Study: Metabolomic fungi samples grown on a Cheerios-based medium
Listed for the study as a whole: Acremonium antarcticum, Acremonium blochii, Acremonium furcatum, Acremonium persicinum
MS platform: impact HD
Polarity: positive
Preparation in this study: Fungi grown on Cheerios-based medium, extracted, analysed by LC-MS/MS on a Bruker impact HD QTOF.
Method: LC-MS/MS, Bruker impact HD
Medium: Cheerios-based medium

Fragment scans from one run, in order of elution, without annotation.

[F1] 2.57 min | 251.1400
m/z 95.0500:4.05; 102.0925:5.85; 105.0689:4.46; 123.0782:5.85; 145.0302:5.96; 148.0522:4.75; 170.0653:5.85; 177.0537:4.69; 192.1380:4.05; 193.0477:7.64; 193.0858:8.05; 205.0879:4.28; 205.1218:3.94; 232.1047:6.43; 233.1497:3.99; 235.0590:4.98; 242.1369:100.00; 243.1403:8.92; 246.0927:5.50

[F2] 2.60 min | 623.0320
m/z 289.9446:6.52; 291.9382:4.94; 331.9551:11.99; 333.9561:4.18; 351.9566:5.04; 352.9437:4.02; 353.9597:6.42; 354.9384:4.68; 373.9647:6.19; 393.9710:19.07; 395.9656:4.77; 413.9774:8.07; 415.9777:9.78; 455.9879:12.12; 475.9937:20.19; 477.9879:32.08; 478.9899:6.19; 540.0056:91.41; 541.0107:13.84; 558.0145:32.01; 559.0179:5.17; 623.0323:100.00

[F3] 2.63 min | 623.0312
m/z 248.9809:5.18; 269.9353:4.90; 289.9363:6.00; 331.9561:14.37; 351.9607:6.98; 353.9614:4.40; 373.9671:7.70; 393.9709:10.93; 413.9810:5.38; 415.9727:10.09; 455.9870:19.93; 457.9825:6.48; 475.9928:18.70; 477.9893:33.53; 540.0057:97.14; 541.0023:7.49; 558.0186:32.20; 623.0306:100.00

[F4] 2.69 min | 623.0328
m/z 269.9379:5.40; 290.9311:4.42; 311.9462:4.15; 329.9541:3.15; 331.9534:7.13; 351.9615:5.99; 393.9707:14.24; 413.9749:8.68; 415.9761:10.34; 455.9849:12.78; 457.9781:4.07; 475.9935:12.75; 477.9896:30.81; 478.9781:3.77; 494.0038:6.64; 540.0058:66.34; 541.0074:9.69; 558.0142:25.93; 559.0247:3.23; 623.0333:100.00

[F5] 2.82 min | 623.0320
m/z 156.0102:4.59; 267.1201:4.47; 267.9424:4.47; 289.9431:6.43; 309.9486:5.21; 311.9480:4.90; 331.9561:7.95; 335.1858:4.27; 337.1051:9.33; 337.1631:5.84; 339.1453:10.23; 341.1581:8.47; 351.9626:8.86; 353.9583:7.21; 393.9675:20.18; 395.9671:9.06; 413.9779:16.03; 415.9737:12.12; 455.9881:20.98; 457.9880:6.74; 475.9965:12.90; 476.9975:6.19; 477.9917:31.49; 540.0064:100.00; 541.0137:12.19; 558.0157:32.88; 559.0236:4.27; 623.0322:96.83

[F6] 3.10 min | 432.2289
m/z 93.0695:1.93; 123.0413:3.66; 123.0768:2.02; 147.0754:2.14; 165.0527:1.96; 202.1220:2.11; 209.0821:2.52; 212.0966:2.25; 213.0824:2.14; 217.0928:1.99; 225.0205:2.05; 234.1010:1.99; 235.1333:3.74; 247.0980:3.51; 247.1589:2.37; 251.0868:3.95; 261.0456:4.65; 388.2453:5.82; 389.2458:3.39; 401.0766:3.57; 407.1271:2.05; 416.1047:4.33; 429.1865:2.28; 432.2273:100.00

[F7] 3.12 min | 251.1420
m/z 93.0702:2.96; 107.0854:1.98; 123.0801:2.89; 134.0563:2.62; 139.0492:5.49; 148.0543:2.26; 157.1008:1.95; 159.1174:2.65; 170.0645:2.32; 179.0711:2.59; 193.0491:3.96; 233.0790:3.47; 235.0573:2.72; 242.1369:100.00; 243.1410:7.34; 246.0924:2.44; 251.1399:8.03

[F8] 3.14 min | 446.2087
m/z 101.0586:17.42; 119.0881:20.95; 123.0822:16.80; 124.0393:28.84; 137.0629:17.84; 139.0721:15.35; 141.0554:15.77; 149.0952:15.35; 169.0847:41.07; 184.1336:15.14; 199.8159:15.98; 209.0853:17.01; 223.0924:24.89; 227.0885:15.98; 249.1105:14.93; 267.1161:15.14; 402.2530:100.00; 403.2524:37.14; 429.2309:15.77; 443.2228:14.11; 443.2574:16.18

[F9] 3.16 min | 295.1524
m/z 79.0584:3.86; 93.0696:4.48; 99.0439:5.26; 105.0706:4.25; 121.1004:6.66; 123.0802:7.78; 151.0950:4.81; 159.1166:8.23; 161.1310:4.48; 164.1136:4.14; 175.1225:4.64; 177.1314:3.97; 185.1288:6.55; 192.1436:5.20; 195.1039:4.53; 215.1413:3.86; 219.1352:5.09; 222.1512:4.31; 235.0939:8.45; 237.1084:13.32; 257.0533:3.92; 266.2079:4.98; 277.1053:5.48; 278.2138:6.99; 280.1069:5.26; 293.1362:9.12; 293.1728:100.00; 295.1496:9.91

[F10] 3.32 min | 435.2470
m/z 109.0666:4.89; 123.0556:5.36; 123.1161:5.69; 146.0595:8.51; 164.0709:5.40; 203.1043:4.04; 221.1287:17.38; 261.0782:19.21; 262.0816:4.65; 263.0889:4.28; 264.0963:7.94; 265.0977:4.04; 267.1176:4.23; 278.1068:6.48; 289.0724:24.54; 290.0794:5.83; 306.0986:3.85; 318.0783:10.10; 319.0807:3.95; 334.0934:46.19; 335.1003:15.83; 336.1075:3.95; 338.2123:5.17; 390.2084:9.21; 403.1620:6.95; 404.1729:5.59; 432.2293:100.00; 433.2319:88.28

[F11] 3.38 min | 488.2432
m/z 123.0414:1.86; 195.1011:1.05; 197.0827:1.32; 209.0837:2.60; 244.1692:1.09; 262.1813:5.56; 366.2086:2.08; 428.2261:1.48; 456.2119:1.51; 486.2281:100.00; 486.3085:1.01; 488.2411:26.88

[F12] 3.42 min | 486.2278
m/z 109.0691:1.90; 123.0419:4.91; 137.0576:1.92; 153.0523:2.86; 164.0953:5.44; 174.0532:1.95; 181.0840:5.67; 192.0770:2.94; 209.0812:6.27; 211.0978:2.20; 223.0949:3.11; 225.0755:2.05; 225.1072:2.48; 237.1074:3.21; 249.1126:2.23; 253.1381:4.13; 255.1170:3.14; 267.1142:2.76; 267.1593:2.25; 269.1346:2.76; 283.1172:3.06; 297.0984:2.28; 311.0962:1.90; 314.1260:2.61; 329.1604:3.09; 456.2131:6.30; 470.2325:2.83; 486.2286:100.00
